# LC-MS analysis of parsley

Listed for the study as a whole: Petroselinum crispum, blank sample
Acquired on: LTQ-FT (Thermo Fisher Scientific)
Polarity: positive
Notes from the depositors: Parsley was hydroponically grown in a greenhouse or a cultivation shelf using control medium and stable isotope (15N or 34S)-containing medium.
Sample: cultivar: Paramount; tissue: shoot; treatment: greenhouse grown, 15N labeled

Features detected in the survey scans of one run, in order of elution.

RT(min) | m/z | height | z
47.89 | 486.255 | 9.5e4 | 1
47.89 | 436.218 | 7.3e4 | 1
47.89 | 723.142 | 4.6e4 | 1
47.89 | 492.245 | 3.8e4 | 1
47.89 | 581.631 | 3.3e4 | -
47.93 | 521.130 | 9.9e4 | 1
47.93 | 1067.327 | 3.4e4 | 1
47.93 | 655.178 | 3.0e4 | -
47.93 | 564.312 | 2.5e4 | -
47.93 | 670.199 | 2.5e4 | -
47.99 | 462.234 | 4.5e4 | -
47.99 | 130.234 | 4.2e4 | -
47.99 | 183.086 | 3.7e4 | -
48.07 | 526.227 | 5.9e4 | -
48.07 | 581.618 | 5.7e4 | -
48.07 | 480.470 | 4.1e4 | -
48.07 | 552.538 | 3.6e4 | -
48.10 | 425.236 | 7.6e4 | 1
48.10 | 661.231 | 5.1e4 | -
48.13 | 581.608 | 9.2e4 | -
48.13 | 656.159 | 8.9e4 | -
48.13 | 526.218 | 8.5e4 | -
48.13 | 613.918 | 6.8e4 | -
48.13 | 480.460 | 6.3e4 | -
48.13 | 651.214 | 5.9e4 | 1
48.13 | 736.697 | 5.8e4 | -
48.13 | 552.528 | 5.3e4 | -
48.13 | 651.244 | 3.5e4 | 1
48.13 | 651.255 | 3.5e4 | 1
48.13 | 661.261 | 3.4e4 | -
48.13 | 641.351 | 3.2e4 | -
48.13 | 334.867 | 3.1e4 | -
48.13 | 641.333 | 2.7e4 | -
48.13 | 652.200 | 2.7e4 | 1
48.13 | 661.280 | 2.7e4 | -
48.13 | 381.055 | 2.6e4 | -
48.16 | 130.234 | 1.1e5 | -
48.16 | 526.202 | 1.1e5 | -
48.16 | 650.006 | 9.7e4 | 1
48.16 | 646.223 | 9.6e4 | -
48.16 | 480.447 | 8.0e4 | -
48.16 | 690.629 | 7.1e4 | -
48.16 | 654.312 | 6.6e4 | -
48.16 | 552.511 | 6.5e4 | -
48.16 | 789.297 | 4.3e4 | -
48.16 | 334.859 | 4.1e4 | -
48.16 | 356.462 | 4.1e4 | -
48.16 | 502.280 | 4.0e4 | -
48.16 | 646.207 | 4.0e4 | 1
48.16 | 652.196 | 3.6e4 | 1
48.16 | 425.014 | 2.8e4 | -
48.16 | 661.252 | 2.6e4 | -
48.16 | 315.721 | 2.5e4 | -
48.16 | 1112.922 | 2.3e4 | -
48.19 | 661.216 | 5.9e4 | 1
48.19 | 648.026 | 5.9e4 | -
48.19 | 850.011 | 5.0e4 | -
48.19 | 409.272 | 4.8e4 | -
48.19 | 519.115 | 4.6e4 | 1
48.19 | 325.833 | 4.1e4 | -
48.19 | 652.188 | 4.0e4 | -
48.19 | 650.957 | 3.3e4 | 3
48.22 | 526.208 | 9.9e4 | -
48.22 | 581.597 | 9.5e4 | -
48.22 | 650.018 | 9.0e4 | 1
48.22 | 613.908 | 8.2e4 | -
48.22 | 690.642 | 7.2e4 | -
48.22 | 736.681 | 6.9e4 | -
48.22 | 552.518 | 6.3e4 | -
48.22 | 480.453 | 6.3e4 | -
48.22 | 656.167 | 5.9e4 | 1
48.22 | 442.017 | 4.4e4 | -
48.22 | 502.290 | 3.5e4 | -
48.22 | 381.050 | 3.3e4 | -
48.22 | 130.435 | 2.9e4 | -
48.22 | 315.726 | 2.9e4 | -
48.22 | 356.466 | 2.8e4 | -
48.22 | 652.204 | 2.7e4 | 1
48.22 | 334.863 | 2.6e4 | -
48.25 | 641.387 | 9.0e4 | -
48.25 | 661.223 | 9.0e4 | 1
48.25 | 651.224 | 5.5e4 | 1
48.25 | 651.079 | 4.9e4 | -
48.25 | 651.239 | 4.8e4 | 1
48.25 | 442.025 | 3.5e4 | -
48.25 | 872.493 | 3.5e4 | -
48.25 | 651.067 | 3.4e4 | -
48.25 | 409.282 | 3.3e4 | -
48.25 | 442.020 | 3.2e4 | -
48.25 | 642.405 | 2.9e4 | -
48.25 | 651.061 | 2.8e4 | -
48.25 | 651.347 | 2.8e4 | 1
48.25 | 409.277 | 2.8e4 | -
48.25 | 356.473 | 2.7e4 | -
48.25 | 271.060 | 2.5e4 | -
48.25 | 652.208 | 2.4e4 | -
48.28 | 656.148 | 9.6e4 | 1
48.28 | 649.997 | 4.7e4 | 1
48.28 | 650.153 | 4.0e4 | -
48.28 | 650.964 | 2.9e4 | 2
48.28 | 651.275 | 2.8e4 | 1
48.28 | 651.290 | 2.7e4 | 1
48.28 | 651.039 | 2.5e4 | 3
48.30 | 646.232 | 1.1e5 | -
48.30 | 581.582 | 8.3e4 | -
48.30 | 526.195 | 8.1e4 | -
48.30 | 613.891 | 6.5e4 | -
48.30 | 736.667 | 6.2e4 | -
48.30 | 480.441 | 6.0e4 | -
48.30 | 552.505 | 5.2e4 | -
48.30 | 442.005 | 4.2e4 | -
48.30 | 1104.980 | 4.0e4 | -
48.30 | 849.995 | 3.9e4 | -
48.30 | 409.265 | 3.1e4 | -
48.30 | 1004.533 | 3.0e4 | -
48.30 | 647.224 | 2.9e4 | -
48.30 | 381.042 | 2.9e4 | -
48.30 | 334.856 | 2.6e4 | -
48.34 | 650.027 | 4.7e4 | -
48.34 | 690.654 | 4.3e4 | -
48.34 | 502.299 | 2.4e4 | -
48.34 | 520.316 | 2.3e4 | -
48.37 | 523.349 | 5.4e4 | -
48.40 | 636.401 | 1.2e5 | 1
48.40 | 608.334 | 6.6e4 | 1
48.40 | 463.125 | 6.6e4 | 1
48.40 | 736.693 | 3.8e4 | -
48.40 | 680.408 | 3.7e4 | 1
48.43 | 581.566 | 5.6e4 | -
48.43 | 526.179 | 5.1e4 | -
48.43 | 629.299 | 4.6e4 | 1
48.43 | 652.394 | 3.9e4 | 1
48.43 | 613.324 | 2.9e4 | -
48.43 | 636.383 | 2.7e4 | -
48.48 | 526.211 | 4.6e4 | -
48.48 | 787.363 | 3.1e4 | 1
48.51 | 581.618 | 5.8e4 | -
48.51 | 526.227 | 5.2e4 | -
48.51 | 650.042 | 5.1e4 | -
48.51 | 613.930 | 4.7e4 | -
48.51 | 480.468 | 4.2e4 | -
48.51 | 552.538 | 3.6e4 | -
48.54 | 643.217 | 2.5e4 | 1
48.58 | 548.235 | 1.1e5 | 1
48.58 | 613.898 | 3.1e4 | -
48.58 | 552.497 | 2.7e4 | -
48.61 | 183.086 | 3.9e4 | -
48.61 | 650.007 | 3.8e4 | -
48.61 | 565.156 | 2.4e4 | -
48.64 | 535.110 | 5.9e4 | 1
48.64 | 435.206 | 4.3e4 | -
48.67 | 480.434 | 3.6e4 | -
48.67 | 682.126 | 3.3e4 | -
48.67 | 441.997 | 2.7e4 | -
48.71 | 754.482 | 8.5e4 | 1
48.71 | 721.200 | 3.1e4 | 1
48.71 | 710.456 | 2.6e4 | 1
48.74 | 557.151 | 2.3e4 | -
48.77 | 463.124 | 6.1e4 | 1
48.77 | 581.601 | 5.1e4 | -
48.77 | 526.212 | 4.9e4 | -
48.77 | 650.021 | 4.4e4 | -
48.77 | 480.457 | 3.5e4 | -
48.77 | 455.132 | 2.4e4 | -
48.80 | 399.166 | 1.2e5 | 1
48.80 | 183.086 | 3.4e4 | -
48.83 | 690.645 | 3.5e4 | -
48.83 | 293.128 | 2.4e4 | -
48.86 | 627.324 | 1.0e5 | 1
48.86 | 462.234 | 8.2e4 | 1
48.86 | 618.360 | 4.4e4 | 1
48.95 | 581.622 | 5.0e4 | -
48.95 | 526.232 | 4.6e4 | -
48.95 | 644.351 | 4.4e4 | 1
48.95 | 650.047 | 4.3e4 | -
48.95 | 564.342 | 3.2e4 | 1
48.98 | 680.427 | 6.7e4 | 1
48.98 | 673.325 | 4.8e4 | 1
48.98 | 613.934 | 4.2e4 | -
48.98 | 690.673 | 3.9e4 | -
48.98 | 552.540 | 3.8e4 | -
48.98 | 736.717 | 3.5e4 | -
48.98 | 680.409 | 3.3e4 | 1
48.98 | 480.474 | 3.3e4 | -
49.01 | 136.237 | 3.5e4 | -
49.01 | 652.355 | 3.3e4 | -
49.01 | 474.234 | 2.6e4 | 1
49.07 | 526.221 | 4.5e4 | -
49.07 | 650.035 | 4.3e4 | -
49.07 | 518.225 | 4.1e4 | -
49.07 | 613.923 | 3.6e4 | -
49.07 | 480.464 | 3.4e4 | -
49.07 | 1381.291 | 3.1e4 | -
49.07 | 681.110 | 2.7e4 | 1
49.10 | 136.237 | 3.9e4 | -
49.10 | 183.086 | 3.7e4 | -
49.10 | 526.242 | 2.5e4 | -
49.12 | 798.509 | 4.4e4 | 1
49.12 | 613.899 | 3.2e4 | -
49.12 | 480.448 | 2.8e4 | -
